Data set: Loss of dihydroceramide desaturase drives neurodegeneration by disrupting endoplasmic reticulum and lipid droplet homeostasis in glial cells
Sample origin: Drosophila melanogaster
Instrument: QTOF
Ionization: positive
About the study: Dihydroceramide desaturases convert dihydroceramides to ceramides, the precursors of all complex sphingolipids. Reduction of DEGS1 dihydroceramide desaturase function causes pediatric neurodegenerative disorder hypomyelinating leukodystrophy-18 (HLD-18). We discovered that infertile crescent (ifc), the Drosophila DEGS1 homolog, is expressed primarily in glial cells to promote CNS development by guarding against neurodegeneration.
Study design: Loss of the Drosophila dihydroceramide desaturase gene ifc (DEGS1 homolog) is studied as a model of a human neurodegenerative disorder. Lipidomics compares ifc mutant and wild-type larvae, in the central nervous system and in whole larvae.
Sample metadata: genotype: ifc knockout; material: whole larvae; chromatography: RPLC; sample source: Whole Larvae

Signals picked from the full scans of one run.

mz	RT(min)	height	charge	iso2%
685.204	19.62	1.4e4	-	-
686.202	19.62	1.0e4	1	20
684.203	19.63	2.0e4	-	-
694.718	20.20	1.0e4	1	15
758.221	20.46	1.4e4	1	59
647.459	21.07	2.8e4	1	10
710.629	21.44	1.3e4	1	17
715.585	21.44	1.0e4	1	16
736.645	21.63	1.2e4	1	-
741.600	21.63	1.0e4	1	19
102.177	21.63	3.3e5	-	-
712.645	21.97	1.1e4	1	14
738.661	22.01	3.3e4	1	14
743.616	22.01	2.6e4	1	13
822.754	22.01	9.8e3	1	-
759.589	22.02	1.2e4	1	20
785.605	22.05	1.0e4	1	23
764.676	22.06	2.8e4	1	18
769.631	22.07	2.1e4	1	14
740.676	22.51	1.2e4	1	-
766.692	22.52	4.3e4	1	16
850.785	22.52	1.5e4	1	17
771.647	22.53	2.6e4	1	14
792.708	22.55	5.4e4	1	18
797.663	22.55	3.1e4	1	16
813.637	22.55	1.2e4	1	23
862.785	22.55	1.0e4	1	-
876.801	22.56	1.6e4	1	19
818.723	22.58	2.3e4	1	23
823.678	22.58	1.4e4	1	19
768.708	22.95	1.1e4	1	19
794.723	22.96	4.0e4	1	17
799.679	22.96	1.9e4	1	18
878.816	22.96	1.4e4	1	23
820.739	22.98	4.7e4	1	19
825.694	22.98	2.2e4	1	19
904.832	22.98	1.4e4	1	21
846.755	23.00	1.1e4	-	-
872.770	23.10	1.4e4	1	-
796.738	23.32	1.6e4	1	15
822.755	23.33	3.3e4	1	18
906.848	23.33	1.1e4	1	25
827.710	23.34	1.2e4	1	20
848.770	23.34	3.1e4	1	24
932.863	23.34	1.0e4	1	26
853.725	23.36	1.2e4	1	21
874.786	23.39	1.8e4	1	29
900.801	23.41	1.1e4	1	-
810.754	23.48	1.0e4	1	20
850.786	23.65	2.7e4	1	22
824.770	23.65	2.7e4	1	17
876.802	23.66	3.0e4	1	22
902.817	23.67	2.6e4	1	26
852.801	23.93	2.1e4	1	18
878.817	23.93	1.4e4	1	-
904.832	23.94	1.5e4	1	28
880.832	24.17	2.1e4	1	20
908.864	24.39	2.2e4	1	20
